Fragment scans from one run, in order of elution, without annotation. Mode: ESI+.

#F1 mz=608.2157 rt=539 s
strong (>30%): 301.0269 316.0552 317.0539 318.0554 319.0320 334.0761 335.0621 564.2775 565.2710
medium (5-30%): 129.9855 299.0250 315.0478 333.0714 336.0733 508.1848 523.2191 566.2683 606.4141

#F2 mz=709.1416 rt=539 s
strong (>30%): 122.0959 123.1011 226.9520 693.3425
medium (5-30%): 175.0793 260.9413 280.1580 283.2781 369.1748 488.1705 490.2732 551.3140 563.7013 684.1311 694.3567 705.5110 707.4660 707.4902

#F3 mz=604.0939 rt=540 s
strong (>30%): 315.0531 333.0677 335.0647 563.2719
medium (5-30%): 130.9945 219.0943 226.9484 271.0751 299.0237 301.0267 317.0456 331.1398 521.2147 523.2281 547.2402 564.2725 565.2805 566.2592

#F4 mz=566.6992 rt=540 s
strong (>30%): 158.9658 175.1372 192.1460 194.0488 216.9123 226.9515 267.2580 315.0687 563.3792
medium (5-30%): 135.8311 162.9486 175.9600 217.0794 349.1443 436.9799 529.8162 563.8663 564.3786

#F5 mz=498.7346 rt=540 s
strong (>30%): 128.9536 152.1015 158.9614 184.8640 205.9822 226.9516 252.8769 301.1548 361.1728 466.3220 496.8127
medium (5-30%): 118.1221 161.0134 275.3352 305.0738 329.1741 455.3291 495.5580

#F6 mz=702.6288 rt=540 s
strong (>30%): 158.9619 226.9494 345.1668
medium (5-30%): 107.9694 153.0455 158.8914 190.1209 267.1018 281.9397 283.2647 286.1543 289.0453 289.0966 290.2072 291.8947 343.3522 350.1753 471.3468

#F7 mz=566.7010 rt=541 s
strong (>30%): 158.9640 226.9476
medium (5-30%): 129.9891 154.1229 159.9740 227.0823 227.9469 251.1762 283.2872 310.3130 327.2403 346.1374 366.2687 403.3846 467.2837 525.3481 563.3690 565.1345

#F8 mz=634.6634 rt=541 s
strong (>30%): 158.9602 226.9499
medium (5-30%): 132.9673 161.0179 274.8260 277.1669 283.2701 309.2656 310.3040 329.2344 362.1789 409.1854 419.2430 474.3184 476.3145 538.3419 598.9009 600.7792

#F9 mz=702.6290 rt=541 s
strong (>30%): 122.0947 158.9627 226.9496
medium (5-30%): 116.0886 116.1100 205.0570 233.7862 249.0893 265.9734 287.1459 294.9369 301.2194 345.1620 362.9215 427.1655 462.2814 646.4068 701.0836

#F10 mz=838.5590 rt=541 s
strong (>30%): 226.9493 362.9211
medium (5-30%): 158.9637 187.0673 216.9262 243.8681 251.0930 261.0754 262.1377 296.1528 320.8540 336.1681 430.9139 471.1076 616.3845 618.4014 729.5094 730.5120

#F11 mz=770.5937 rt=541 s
strong (>30%): 158.9605 226.9501 362.9283
medium (5-30%): 108.0808 126.1333 172.1181 184.1119 205.0912 226.9833 227.9559 228.9576 230.9284 265.7203 278.2017 294.9386 473.0717 695.3669 726.3709

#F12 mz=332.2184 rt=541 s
strong (>30%): 195.1143 240.2657
medium (5-30%): 102.0952 103.0911 103.9253 128.9542 241.2612 290.1655

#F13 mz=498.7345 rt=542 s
strong (>30%): 158.9631 226.9490 284.2565 496.8471
medium (5-30%): 161.0812 184.8853 230.9317 235.7443 295.0821 302.1670 393.1614 421.2182 429.2005 442.1908 496.3903

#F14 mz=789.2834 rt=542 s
strong (>30%): 121.0601 226.9482 233.0804 242.9275 279.0828 352.1027 362.9238 393.1536 447.9010 519.2673 617.3932 677.4220 709.3755 710.3842 729.5237 786.0464 786.5716 787.6431

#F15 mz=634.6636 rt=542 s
strong (>30%): 158.9628 226.9487
medium (5-30%): 134.9993 227.9561 257.9273 259.0569 298.9202 311.2987 329.2366 362.9271 376.2439 437.1912 521.2920 522.3013 529.1601 530.5849 632.4362 632.4543

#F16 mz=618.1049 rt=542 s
strong (>30%): 315.0565 317.0553 333.0648 335.0641 521.2204 523.2225
medium (5-30%): 219.0919 223.0517 226.9456 228.7592 237.0988 274.7702 299.0274 301.0230 316.0554 334.0665 337.0741 522.2111

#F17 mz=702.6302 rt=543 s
strong (>30%): 158.9618 226.9507
medium (5-30%): 122.1201 147.1181 150.9375 176.9749 205.0715 225.0507 225.0716 245.1319 265.9640 294.9316 332.1374 362.9210 401.2305 430.8932 619.4407 670.4761

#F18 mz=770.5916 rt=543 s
strong (>30%): 158.9631 226.9503 362.9264
medium (5-30%): 108.0809 129.9915 147.8263 161.0989 189.1612 196.9676 214.7948 225.8695 227.9550 255.8220 281.7453 292.9662 430.9041 431.9220 628.0350

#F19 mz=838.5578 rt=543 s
strong (>30%): 158.9652 226.9506 294.9331 362.9211
medium (5-30%): 122.0988 146.0146 246.1550 251.1103 336.1429 364.9415 430.9109 535.9577 551.2567 573.8339 598.3530 670.8575 720.0987 730.5316

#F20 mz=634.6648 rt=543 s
strong (>30%): 158.9630 226.9511
medium (5-30%): 156.8458 162.9918 184.8829 224.8869 231.0743 259.0007 263.1707 283.2590 394.1929 474.3093 552.3237 565.1423 575.4285 619.9622 631.4453 632.4320

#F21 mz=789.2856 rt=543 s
strong (>30%): 130.1144 158.9629 217.0911 226.9510 252.0996 261.0666 279.0883 280.0853 433.2144 677.4238 678.4268 694.3504 709.3634 710.3814 711.3887 786.0455 786.5580 787.5895

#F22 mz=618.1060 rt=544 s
strong (>30%): 315.0540 317.0534 333.0659 335.0638 521.2159 523.2234
medium (5-30%): 191.1425 215.0840 219.0906 237.1039 271.0687 299.0201 301.0306 316.0590 319.0346 334.0657 336.0660 387.2179

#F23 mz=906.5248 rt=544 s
strong (>30%): 226.9495 362.9309 430.9083
medium (5-30%): 124.9007 130.1121 159.9695 216.9298 268.9166 281.0514 294.8980 301.2065 420.8555 432.9327 498.9067 551.3979 592.8170 634.8879 903.6511

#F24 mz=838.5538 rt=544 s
strong (>30%): 226.9507
medium (5-30%): 158.9624 176.1369 207.0996 227.9606 228.9583 242.9198 279.0810 282.2757 294.9370 297.1066 362.9235 406.2409 430.9063 618.3798 686.4390 730.5219 835.6004

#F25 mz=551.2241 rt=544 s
strong (>30%): 107.9653 129.9873 133.0985 144.9322 153.1489 154.8259 180.0972 264.8199 264.9301 269.0863 298.3495 355.2737 372.1559 440.4983 453.2546 481.2719 548.3783 549.3668

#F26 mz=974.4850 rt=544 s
strong (>30%): 226.9478 362.9229 430.9110
medium (5-30%): 132.9906 158.9649 193.7799 227.9600 265.9713 270.9800 294.9367 360.2428 362.9666 401.9360 498.8931 525.8105 530.7510 971.6575 971.7352

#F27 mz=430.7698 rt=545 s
strong (>30%): 135.0780 154.0910 158.9652 226.9507 311.2914 312.2957
medium (5-30%): 148.0248 160.0674 178.9103 184.8880 227.9442 313.2372 313.3037 327.1868 330.1346 356.2153 428.3417 429.2418

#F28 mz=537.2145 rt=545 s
strong (>30%): 95.0810 137.1049 145.0087 158.9639 205.8504 240.2363 265.9576 282.2434 283.0498 298.9168 320.8635 371.1768 379.0945 402.1469 428.0098 467.3273 534.3417 535.3866

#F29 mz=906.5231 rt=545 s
strong (>30%): 226.9501 362.9243 430.9115
medium (5-30%): 158.9623 158.9839 203.0700 221.0853 256.9119 263.0540 331.1154 353.8789 394.2989 430.9672 566.8702 634.8969 702.8699 836.4910 903.6115

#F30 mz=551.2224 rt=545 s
strong (>30%): 106.9521 129.9802 147.0868 163.1491 203.0615 216.9236 226.9520 311.2991 331.2276 332.0830 369.2152 371.2382 481.2536 504.3684 519.3218 547.8322 548.4939 549.5898

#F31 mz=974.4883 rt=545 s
strong (>30%): 226.9508
medium (5-30%): 128.8956 158.9632 230.9287 294.9352 298.0056 311.9353 362.9244 382.1543 396.2536 430.9109 431.9304 498.8929 505.8311 566.8826 577.1762 842.6500 972.6528

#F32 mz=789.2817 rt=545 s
strong (>30%): 226.9510 709.3848
medium (5-30%): 159.0808 187.0757 205.0826 243.9421 279.0876 280.0937 297.0949 392.1873 506.3639 617.3671 710.3737 711.3615 780.5521 785.5400 786.0510 787.6184

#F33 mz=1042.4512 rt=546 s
strong (>30%): 158.9653 226.9489 362.9262
medium (5-30%): 140.9629 211.0022 227.9562 294.9360 296.9826 322.1947 364.9187 430.9199 431.9318 439.2161 474.2454 498.9005 498.9567 566.8940 906.5730

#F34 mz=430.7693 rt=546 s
strong (>30%): 158.9626 311.2884 312.2976
medium (5-30%): 107.0816 109.0990 113.0063 128.1463 149.1308 159.9563 226.9428 235.8355 291.9751 309.2726 315.2865 358.0274 365.0777 428.3342

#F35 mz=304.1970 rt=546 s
strong (>30%): 212.2347
medium (5-30%): 213.2394 225.2354 256.1145 256.2546 261.1396 302.2633 302.2875
weak (<5%): 273.1423

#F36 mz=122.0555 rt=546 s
strong (>30%): 106.0664 107.0738 108.0766

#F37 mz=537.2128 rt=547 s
strong (>30%): 106.9518 129.9845 158.9608 162.9369 182.9658 208.0374 226.9486 229.9071 318.7345 335.9635 343.0190 362.2728 369.2087 401.2764 428.3754 490.4079 518.2780 535.3851

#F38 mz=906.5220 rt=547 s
strong (>30%): 226.9478 362.9254 430.9184
medium (5-30%): 109.9572 148.1795 158.9615 227.9677 279.0919 279.8272 283.2602 294.9390 309.1334 415.0315 434.8796 498.8968 539.3903 566.1447 871.5950

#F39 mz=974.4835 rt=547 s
strong (>30%): 158.9626 226.9481 362.9247
medium (5-30%): 226.2401 265.9537 294.9411 323.3704 363.9238 405.3253 411.9759 430.9110 497.4497 498.8937 508.8111 566.9002 631.8102 708.7239 770.8247

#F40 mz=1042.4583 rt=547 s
strong (>30%): 226.9501 362.9225 430.9088
medium (5-30%): 158.9615 230.9252 252.8791 383.3411 426.2361 431.9171 498.9099 500.9137 507.1485 565.1459 566.8899 575.1208 704.1481 712.3527 821.8238

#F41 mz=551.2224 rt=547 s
strong (>30%): 135.0037 158.9686 162.9353 261.9829 270.2750 296.3204 298.3348 357.1392 369.2098 371.2182 397.8987 441.0691 481.2746 516.6979 527.9374 529.8552 548.3665 549.2948

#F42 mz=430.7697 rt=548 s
strong (>30%): 143.1140 158.9623 226.9502 311.2926 312.3010
medium (5-30%): 135.0036 146.9875 182.9065 184.8930 227.9496 241.9570 267.1462 271.1165 294.2375 297.2564 309.2932 311.9592 413.1198

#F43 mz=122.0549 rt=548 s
strong (>30%): 104.0064 106.0650 107.0720
medium (5-30%): 108.0744

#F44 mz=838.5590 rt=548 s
strong (>30%): 158.9644 226.9486 362.9290 430.9104
medium (5-30%): 135.0018 162.8387 176.1454 179.8135 227.9575 265.8790 287.0107 294.9364 301.2053 382.9514 436.9239 508.4339 661.7986 726.5579

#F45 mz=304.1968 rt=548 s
strong (>30%): 212.2328
medium (5-30%): 137.0906 139.1137 185.1014 213.2191 213.2424 237.0045 257.0581 262.1471 304.2005

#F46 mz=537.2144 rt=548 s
strong (>30%): 129.9867 174.9548 197.9740 221.9765 230.9312 236.8880 255.0453 265.9530 300.3182 369.2014 369.2421 395.2035 453.9012 497.2986 502.6835 534.3405 535.2979 535.4130

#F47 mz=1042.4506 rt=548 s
strong (>30%): 226.9509 362.9236 430.9120
medium (5-30%): 135.8444 158.9621 204.8260 227.9537 294.9395 425.1354 439.1395 465.1970 498.8987 566.8743 634.8939 702.8613 761.4295 770.0873 815.8947

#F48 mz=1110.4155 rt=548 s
strong (>30%): 158.9680 226.9485 362.9251 430.9068
medium (5-30%): 271.9791 297.8744 301.7617 311.9205 365.1232 416.2080 422.4886 498.8969 526.8129 566.8760 634.8829 702.8459 838.8507 839.8137

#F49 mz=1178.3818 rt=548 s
strong (>30%): 226.9503 362.9260 430.9131
medium (5-30%): 104.9911 158.9595 229.0990 294.2819 294.9293 366.9036 405.2971 431.8177 498.9081 537.3947 634.8803 634.9355 864.6516 1031.7765 1175.6932

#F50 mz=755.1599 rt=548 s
strong (>30%): 710.3802 711.3748 712.3790
medium (5-30%): 694.3456 695.3414 696.3475 713.3793
weak (<5%): 271.0925 317.0483 335.0619 489.1739 631.4297 632.4230 639.2811 654.3154 655.3130 697.3517 709.3787

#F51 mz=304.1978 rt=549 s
strong (>30%): 155.0762 163.1087 212.2389 213.2307 284.7573 286.1225 291.1708
medium (5-30%): 214.8215 220.1664

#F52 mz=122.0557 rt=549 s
strong (>30%): 104.0495 106.0647 107.0698 108.0811
medium (5-30%): 103.0227 107.9839

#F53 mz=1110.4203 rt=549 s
strong (>30%): 158.9641 226.9491 362.9309 430.9121
medium (5-30%): 294.9425 449.9641 469.3268 469.9263 498.8986 566.8901 580.8074 633.1341 648.5157 701.1069 702.8866 877.8439 923.8188 1029.2637

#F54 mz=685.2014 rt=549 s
strong (>30%): 107.9694 149.0366 158.9642 160.1936 226.9521 265.9840 266.0132 271.9474 285.0159 320.9247 324.9879 329.2715 341.2386 363.9582 376.6579 437.8373 683.6418
medium (5-30%): 165.1588

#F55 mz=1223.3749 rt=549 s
strong (>30%): 577.3362 578.3329 579.3286 709.3729
medium (5-30%): 111.0141 226.9487 242.9746 357.0052 409.1458 411.1413 575.3093 579.1862 580.3326 709.4330 710.3771 711.3851 712.3729 712.4058

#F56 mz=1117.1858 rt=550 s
strong (>30%): 172.1141 471.1021 472.1111 473.1023
medium (5-30%): 158.9631 226.9537 228.9494 242.9280 270.0177 286.0349 287.0625 288.0446 288.9438 362.9489 378.1194 455.1507 474.1076 498.9203

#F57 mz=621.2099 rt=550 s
strong (>30%): 132.8897 134.0693 158.9579 191.1431 226.9439 237.1005 242.9653 243.9466 309.3506 313.3118 333.0696 340.3568 443.7375 500.2121 521.2340 528.1499 579.3167 600.6788

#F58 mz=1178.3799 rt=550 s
strong (>30%): 226.9490
medium (5-30%): 227.9807 232.8993 362.9275 363.9278 371.1660 378.9054 400.9950 422.8587 424.1612 430.9214 472.2028 495.8638 537.4361 583.4149 634.8600 635.8940 975.7980

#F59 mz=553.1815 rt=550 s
strong (>30%): 144.0762 158.9597 213.0145 265.1222 298.3547 343.1247 369.2152 376.3077 440.1448 450.9456 483.9100 510.8596 519.3789 520.3500 550.6321 551.1148 551.4011 551.6168

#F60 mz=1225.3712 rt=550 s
strong (>30%): 409.1472 577.3339 578.3332 579.3318
medium (5-30%): 158.9572 192.9199 226.9547 240.9591 242.9558 410.1492 411.1464 580.3276 581.3306 709.3827 710.3893 711.3820 712.3795 1213.5010

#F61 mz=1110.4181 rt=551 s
strong (>30%): 226.9511 430.9175 498.9067 566.8817
medium (5-30%): 158.9684 189.1677 199.0636 265.9654 361.0529 362.9155 402.3565 565.1458 567.8976 568.8944 592.3684 641.4061 669.2023 791.6384

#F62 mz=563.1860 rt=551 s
strong (>30%): 158.9644 226.9509 534.8277 542.6161 542.9500 543.3350 561.3840
medium (5-30%): 99.9256 142.1666 162.9059 186.9242 211.0438 281.2885 283.2723 411.2883 489.2397 503.4105 561.4561

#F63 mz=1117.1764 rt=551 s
strong (>30%): 172.1151 173.1193 471.1028 473.1051 474.1055
medium (5-30%): 116.0679 204.0933 226.9457 228.9621 244.9151 372.1956 430.8975 430.9263 441.2646 471.1790 472.1054 472.2086 507.1237

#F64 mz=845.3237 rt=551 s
strong (>30%): 138.9669 158.9633 179.0630 207.1070 226.9495 233.0795 235.0921 236.9297 242.9219 279.0906 329.1318 409.2212 449.2059 521.3135 785.5909
medium (5-30%): 156.9860 329.2076 673.4682

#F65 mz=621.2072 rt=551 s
strong (>30%): 129.9832 261.9171 299.0319 312.2850 315.0485 318.0549 319.0246 333.0729 336.0718 356.0969 375.3045 413.1310 470.9811 475.3971 489.2617 572.3076 618.3399 619.4056

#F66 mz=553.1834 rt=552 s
strong (>30%): 131.0788 226.9524 229.1543 298.3483 369.2099 509.3029 550.6208 551.3780 551.3972 551.4164
medium (5-30%): 117.9557 252.0928 348.1857 349.1706 546.4835 550.4221 550.6696 551.5339

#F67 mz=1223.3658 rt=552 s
strong (>30%): 577.3326 578.3375 579.3318
medium (5-30%): 226.9494 227.9478 240.9569 242.9216 409.1436 410.1444 439.3256 580.3260 580.3591 685.6785 709.3813 710.3842 711.3652 711.3813 712.3817

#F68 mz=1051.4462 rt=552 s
strong (>30%): 537.3927 538.4012
medium (5-30%): 107.9633 134.9997 158.9668 174.9319 176.8747 226.9471 242.9296 294.9393 361.3318 438.8961 442.9457 444.8578 498.9224 539.3866 574.9278 706.8422

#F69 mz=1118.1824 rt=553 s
strong (>30%): 172.1075 226.9477 286.0385 471.1057 473.0995 474.1120
medium (5-30%): 111.0163 128.1468 210.0815 220.0720 288.0381 362.9453 393.7271 449.8419 471.1453 602.5732 885.6693 1093.6790

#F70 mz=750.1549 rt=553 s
strong (>30%): 709.3778 710.3824 711.3766
medium (5-30%): 653.3171 693.3480 694.3517 695.3433 696.3462 712.3790
weak (<5%): 333.0679 387.2068 447.1429 487.1777 521.2250 631.4189 654.3132 655.3151 713.3791

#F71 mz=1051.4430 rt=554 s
strong (>30%): 537.3942 538.3942
medium (5-30%): 158.9666 177.9800 210.8984 226.9572 238.8996 312.1501 336.8444 345.9087 349.2482 362.9126 413.2628 422.8297 473.7779 540.3770 790.5044 827.5877

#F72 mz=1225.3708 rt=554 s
strong (>30%): 577.3327 578.3277 579.3301 580.3248 709.3786 710.3876
medium (5-30%): 226.9469 240.9588 242.9543 409.1458 410.1657 411.1432 464.8786 576.6844 581.3107 711.3720 712.3818 1065.7269

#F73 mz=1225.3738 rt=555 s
strong (>30%): 577.3287 578.3418
medium (5-30%): 226.9511 241.9608 242.9530 378.8275 409.1497 412.1412 442.8736 520.8563 579.3319 579.5507 580.3358 581.3278 709.3805 710.3892 711.3823 1068.1837

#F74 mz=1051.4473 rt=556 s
strong (>30%): 537.3923 538.3918 539.4060
medium (5-30%): 158.9590 216.9179 226.9486 248.0261 354.1300 362.8460 460.8021 498.9023 524.4781 534.3651 540.3952 550.8414 644.7444 982.9283 1018.5631

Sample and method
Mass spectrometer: maXis
Material: natural product library compound MLS001075745
Method: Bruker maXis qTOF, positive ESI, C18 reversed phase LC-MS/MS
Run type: standard
Project: NIH Natural Products Library
